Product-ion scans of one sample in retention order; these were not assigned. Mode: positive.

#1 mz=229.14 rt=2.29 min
50-100%: 211.0623
15-50%: 128.9716; 146.8886; 193.0669
0-15%: 110.9044; 141.1662; 151.0874; 182.9901; 187.9613; 229.1438

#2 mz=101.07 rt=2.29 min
50-100%: 82.8686
15-50%: 58.9551; 72.9147; 73.9123
0-15%: 54.9945; 83.9909

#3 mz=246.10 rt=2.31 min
50-100%: 200.0742
15-50%: 204.8768; 210.0460; 228.1105; 229.0957
0-15%: 145.9886; 150.0906; 152.1196; 165.9883; 168.1104; 171.9185; 180.0094; 182.0089; 188.0850; 195.9317; 198.0921; 246.1003

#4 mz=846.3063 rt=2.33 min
50-100%: 486.7430; 828.8302
15-50%: 271.3199; 324.9167; 459.3531; 498.2003; 552.3100; 578.4723; 631.1647
0-15%: 418.1978; 504.8748; 560.4475; 610.5122; 648.4755; 649.0273; 664.1476; 725.8765; 811.1636; 826.2207; 827.3313; 829.4517

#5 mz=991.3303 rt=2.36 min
50-100%: 646.3662; 829.5082
15-50%: 423.0391; 763.1152; 826.2088
0-15%: 326.1176; 652.2247

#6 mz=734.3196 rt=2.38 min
50-100%: 597.3188; 615.2756; 698.0936; 716.3686
15-50%: 240.1134; 468.1610; 598.3328
0-15%: 341.4152; 352.2050; 359.3369; 370.2473; 409.3131; 423.2918; 486.1427; 489.1781; 506.2682; 570.2299; 579.5057; 644.5705; 646.2780; 680.3304; 681.0604

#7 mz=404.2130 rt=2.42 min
50-100%: 232.0431
15-50%: 287.1209; 386.1420; 387.0864
0-15%: 186.0824; 198.0362; 214.0281; 215.0753; 358.0224; 359.1740

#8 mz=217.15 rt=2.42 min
50-100%: 71.9351
15-50%: 118.0027; 171.0167; 199.1394
0-15%: 155.0679; 172.9816; 175.9000

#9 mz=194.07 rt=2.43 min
50-100%: 152.9095
15-50%: 135.0999; 166.0973; 176.0128
0-15%: 57.9142; 136.1653; 148.1797; 151.9341; 159.1113; 170.8839; 176.8957

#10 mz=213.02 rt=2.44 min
50-100%: 166.8421; 195.1070
15-50%: 87.9692; 171.8558
0-15%: 72.0933; 98.9794; 125.0227; 126.9763; 146.8424; 149.0241; 151.1154; 155.8313; 157.0469; 162.1812; 163.1988; 169.1544; 170.0314; 171.0207; 177.1998; 185.0375; 194.0775; 196.0513

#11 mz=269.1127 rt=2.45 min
50-100%: 182.0290; 223.0576; 251.0011
0-15%: 136.0036; 136.9433; 165.0961; 227.7959; 232.8452

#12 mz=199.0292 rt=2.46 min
50-100%: 82.8998; 97.0131; 106.9576; 121.0111; 157.9966; 181.0284
15-50%: 67.0061; 68.9919; 70.9034; 78.8908; 85.9861; 92.9721; 94.9986; 99.9708; 110.9203; 113.9715; 124.9341; 128.0492; 156.1414; 163.0568
0-15%: 71.9879; 180.1990

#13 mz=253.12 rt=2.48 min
50-100%: 182.0088
15-50%: 207.0970; 234.9951
0-15%: 120.0216; 197.0347

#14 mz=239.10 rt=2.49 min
50-100%: 181.9853; 193.0379
15-50%: 220.9379
0-15%: 198.1193

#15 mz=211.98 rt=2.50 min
50-100%: 170.8987; 193.9376
15-50%: 170.0751; 173.9867; 195.1070; 203.1253
0-15%: 92.9091; 94.1096; 95.0553; 128.1569; 133.9820; 135.1698; 138.1718; 149.9248; 151.0692; 153.0776; 153.9772; 159.1987; 166.0893; 167.9068; 183.9987; 193.1398

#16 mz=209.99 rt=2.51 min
50-100%: 168.8092; 193.1526
15-50%: 154.1721; 167.0679; 173.8576; 192.0353; 194.1180
0-15%: 80.9073; 94.9860; 113.9541; 131.0847; 136.0717; 148.0766; 150.0335; 151.0048; 164.1948; 165.0088; 166.0374; 174.9953; 182.8713; 191.1578

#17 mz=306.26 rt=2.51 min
50-100%: 174.0106
15-50%: 288.9409
0-15%: 144.9155; 175.0357; 264.7536; 269.9332; 288.0262

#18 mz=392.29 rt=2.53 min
50-100%: 148.9171
15-50%: 149.9543; 166.9417; 279.9207
0-15%: 168.0047; 260.9152; 278.9012; 350.8430; 374.1171

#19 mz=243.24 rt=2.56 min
50-100%: 198.1578
15-50%: 225.1250
0-15%: 197.0174; 201.8464

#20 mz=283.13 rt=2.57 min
50-100%: 182.0344; 237.0934; 265.0970
0-15%: 133.9261; 163.0365; 164.9368; 210.1848; 211.2655; 247.2864; 265.9918

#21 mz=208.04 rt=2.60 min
50-100%: 166.8661; 190.0600
15-50%: 149.1171; 184.8309; 191.0486
0-15%: 87.9189; 104.9059; 126.0058; 131.9493; 144.1916; 146.0553; 150.1822; 150.9656; 162.0307; 163.1510; 165.0815; 166.0620; 180.9626; 189.0998

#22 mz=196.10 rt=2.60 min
50-100%: 154.8460; 161.1294
15-50%: 150.0404; 177.9952; 179.0222
0-15%: 84.0304; 94.9932; 95.8800; 99.9215; 121.1123; 124.8493; 135.0712; 136.1263; 137.1733; 140.0800; 149.0507; 151.0979; 151.9116; 154.1107; 159.9951; 172.8950; 175.0880

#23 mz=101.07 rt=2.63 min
50-100%: 58.9287; 82.9028
15-50%: 57.9802; 72.8986; 73.9503; 83.9579
0-15%: 57.0397

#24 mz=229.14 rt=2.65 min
50-100%: 210.9964
15-50%: 129.0098; 146.8936; 188.0320; 193.0389
0-15%: 82.9243; 123.1522; 140.9032; 169.1818; 183.0063; 186.8211

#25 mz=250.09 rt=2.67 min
50-100%: 119.9818
15-50%: 129.9380; 157.8443; 232.0956
0-15%: 73.9441; 102.9941; 176.1464; 191.0480; 208.8374; 233.1021; 240.8735

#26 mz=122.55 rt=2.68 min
50-100%: 90.9894; 103.9008
15-50%: 87.8811; 94.9626; 101.9984; 113.1332
0-15%: 96.0408; 104.9643

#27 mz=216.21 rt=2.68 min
50-100%: 174.8907
15-50%: 169.8657; 171.2070; 198.0494; 198.9693
0-15%: 74.9224; 110.9141; 115.9864; 129.0366; 132.1774; 153.9785; 155.9910; 159.8116; 168.1206; 173.8799; 179.9493; 204.9554; 207.1142

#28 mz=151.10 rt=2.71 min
50-100%: 88.9312; 132.9820
0-15%: 106.9640; 109.9453

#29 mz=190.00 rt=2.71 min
50-100%: 148.9396; 172.0362
15-50%: 172.9294
0-15%: 77.0546; 130.1335; 144.0607; 144.9851; 146.0521; 147.0260; 147.9270; 153.9729; 157.9733; 159.9436; 161.1460; 162.0873; 166.9110; 175.2196; 182.0171

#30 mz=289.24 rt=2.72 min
50-100%: 243.0423; 270.7315; 272.1327
15-50%: 145.0737; 175.2002; 214.0714; 228.0590; 233.0227; 246.8419; 251.0745; 252.1606; 258.2582
0-15%: 103.8749; 148.0509; 201.1185; 231.1311

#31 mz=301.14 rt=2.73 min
50-100%: 213.0738; 242.1304; 286.0588
15-50%: 253.1263
0-15%: 193.9845; 207.0750; 238.0652; 255.1492; 256.9728; 265.1189

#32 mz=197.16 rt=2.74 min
50-100%: 179.0483
15-50%: 134.9600; 155.9619; 160.9525; 180.1692
0-15%: 82.9959; 133.0789; 136.9641; 138.9856; 141.0237; 150.9859; 151.9850; 153.1360; 154.0011; 155.0000; 162.0608; 178.1415

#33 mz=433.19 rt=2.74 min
50-100%: 396.9824; 415.0901
15-50%: 233.1120; 298.1928; 316.1237; 369.1345
0-15%: 227.9905; 387.3379; 423.7587

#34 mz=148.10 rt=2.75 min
50-100%: 129.9954
15-50%: 102.0796; 126.0209; 145.8594
0-15%: 86.0213; 103.8686; 105.0224; 106.0654; 115.1166; 119.9536; 131.0320; 139.1143

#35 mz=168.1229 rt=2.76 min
50-100%: 152.0093
0-15%: 110.9686; 132.8924; 151.0115

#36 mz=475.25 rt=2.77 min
50-100%: 440.0993; 457.1821; 458.1630
15-50%: 303.1858; 358.2799
0-15%: 185.8690; 232.1274; 287.1692; 340.0880; 357.7210; 376.1367; 376.9446; 396.2318; 401.9119; 412.3767; 413.2304; 430.0888; 439.1796

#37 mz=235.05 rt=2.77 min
50-100%: 188.9718
15-50%: 179.0203
0-15%: 150.9772; 193.9484; 206.8481; 217.0037

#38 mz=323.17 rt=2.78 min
50-100%: 287.1226; 305.0929
15-50%: 207.1445; 277.0538
0-15%: 181.0034; 185.9577; 191.1399; 205.1728; 225.9644; 231.0284; 234.9533; 243.1047; 247.9748; 261.0482; 264.8383; 281.9565; 282.6941; 293.1660; 299.9201; 306.2660; 308.2195; 313.8261

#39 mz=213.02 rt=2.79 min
50-100%: 168.9142; 177.0094; 195.0940
15-50%: 87.8725; 170.0684; 171.9239; 194.0585
0-15%: 83.0068; 104.0708; 108.0795; 111.0373; 121.0376; 133.0872; 134.9620; 149.0851; 150.9898; 151.9629; 153.9152; 157.0695; 163.2113; 186.1395; 197.1198

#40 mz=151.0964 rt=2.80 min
50-100%: 88.9058; 89.9355; 133.8949
15-50%: 107.9253
0-15%: 106.9069; 110.0170; 110.9772; 125.0486; 135.0395

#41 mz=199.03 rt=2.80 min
50-100%: 82.9498; 96.8983; 157.8678
15-50%: 68.9172; 79.0111; 80.9073; 93.0132; 94.8944; 107.0309; 111.0299; 113.9863; 120.9596; 181.1664
0-15%: 67.0255; 71.8958; 86.0016; 98.0381; 100.0685; 109.0593; 125.0009; 128.0157; 156.1570

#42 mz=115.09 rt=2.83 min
50-100%: 96.9220
15-50%: 73.9101; 87.9153
0-15%: 68.9623; 71.9728; 80.0744; 86.0575; 86.9167

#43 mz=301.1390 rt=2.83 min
50-100%: 213.0257; 242.0309; 286.0789
15-50%: 214.0788; 243.1263; 287.0636
0-15%: 166.0908; 226.1396; 238.0810; 253.1071; 254.1967; 255.3180; 257.0925

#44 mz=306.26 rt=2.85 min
50-100%: 288.9191
0-15%: 144.9679; 216.9162; 252.9498; 264.8145; 269.2758; 269.9038; 271.0680; 276.3251

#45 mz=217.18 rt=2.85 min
50-100%: 155.0462; 170.8721; 199.1788
15-50%: 72.8867; 126.9197; 128.9958; 172.1402; 173.0599; 174.9190; 175.9218; 185.1444; 189.0331
0-15%: 98.8580; 110.8865; 123.0409; 130.1261; 145.0589; 147.0139; 157.0706; 181.0145; 200.1501; 207.9130

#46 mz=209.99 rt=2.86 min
50-100%: 168.9912; 191.9800
15-50%: 164.1947; 173.8078; 193.1336; 194.1102
0-15%: 94.9633; 110.0538; 139.1423; 151.1830; 154.1710; 166.9439; 182.1890; 183.1357

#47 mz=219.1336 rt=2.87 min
50-100%: 132.0508; 173.0406; 201.0555
0-15%: 86.0767; 176.9912; 177.9219

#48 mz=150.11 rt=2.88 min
50-100%: 132.9722
0-15%: 105.9801; 131.9736

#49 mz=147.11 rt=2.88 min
50-100%: 73.9277
15-50%: 128.8968
0-15%: 73.0711; 101.0319; 101.9587; 105.9895; 130.1593

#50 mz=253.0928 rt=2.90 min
50-100%: 136.9893
15-50%: 197.0968; 235.2006
0-15%: 133.1274; 177.1514; 211.8481; 216.9630; 236.0405

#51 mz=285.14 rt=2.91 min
50-100%: 226.0298; 270.1104
15-50%: 196.9878; 241.0515
0-15%: 195.1317; 239.1655; 249.0276; 267.0910

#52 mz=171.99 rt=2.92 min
50-100%: 125.8952
15-50%: 71.9392; 89.9222; 115.9583; 153.9972; 154.9934
0-15%: 110.9865; 127.1613; 127.9921; 129.9481; 131.0439; 144.0629; 144.9089

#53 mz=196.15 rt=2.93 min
50-100%: 154.8889
15-50%: 150.9712; 160.9288; 178.0655; 178.9702
0-15%: 83.9078; 95.1009; 111.9522; 133.0450; 136.1721; 136.9788; 138.1439; 139.1850; 149.9109; 154.0477; 167.9633; 171.9774

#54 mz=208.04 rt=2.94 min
50-100%: 166.9311
15-50%: 149.0831; 184.9916; 190.0028; 190.8771
0-15%: 131.0331; 135.8698; 147.9865; 150.0784; 151.1503; 162.2027; 166.1898; 169.1099; 172.1062; 173.0644; 179.9545; 181.0916; 182.9518; 189.1420

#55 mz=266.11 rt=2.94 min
50-100%: 248.8440
15-50%: 225.0515; 227.8090; 248.0598
0-15%: 135.0950; 149.9302; 175.1790; 194.9062; 216.9279; 220.1842; 221.2450; 229.8922; 237.2428; 247.2875

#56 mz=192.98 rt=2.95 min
50-100%: 151.8541
15-50%: 174.0808
0-15%: 116.9068; 119.0646; 151.0173; 165.0435; 175.1417

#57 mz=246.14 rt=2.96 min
50-100%: 228.0363; 229.0806
0-15%: 200.0809; 204.8455; 210.9934

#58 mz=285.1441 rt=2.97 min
50-100%: 226.1018; 270.1127; 271.0840
15-50%: 197.0818; 198.0822; 227.0744; 241.0580; 242.1476
0-15%: 267.1126; 268.1419

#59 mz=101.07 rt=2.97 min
50-100%: 58.9434; 83.0241
0-15%: 55.0269; 71.9616; 83.9883

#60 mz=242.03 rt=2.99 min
50-100%: 195.9118
15-50%: 200.8203
0-15%: 109.0756; 121.0463; 123.1491; 135.0581; 143.9747; 191.2088; 196.8922; 197.9686; 200.1232; 205.0472; 206.1003; 210.0023; 218.9657; 223.2138; 224.0074; 224.9911; 242.0304

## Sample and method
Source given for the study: sea water
Acquired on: TSQ Vantage (Thermo Scientific)
Sample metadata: method: reverse phase LC, TSQ Vantage SRM, ESI; material: surface seawater; setting: coastal bay, surface water
Title: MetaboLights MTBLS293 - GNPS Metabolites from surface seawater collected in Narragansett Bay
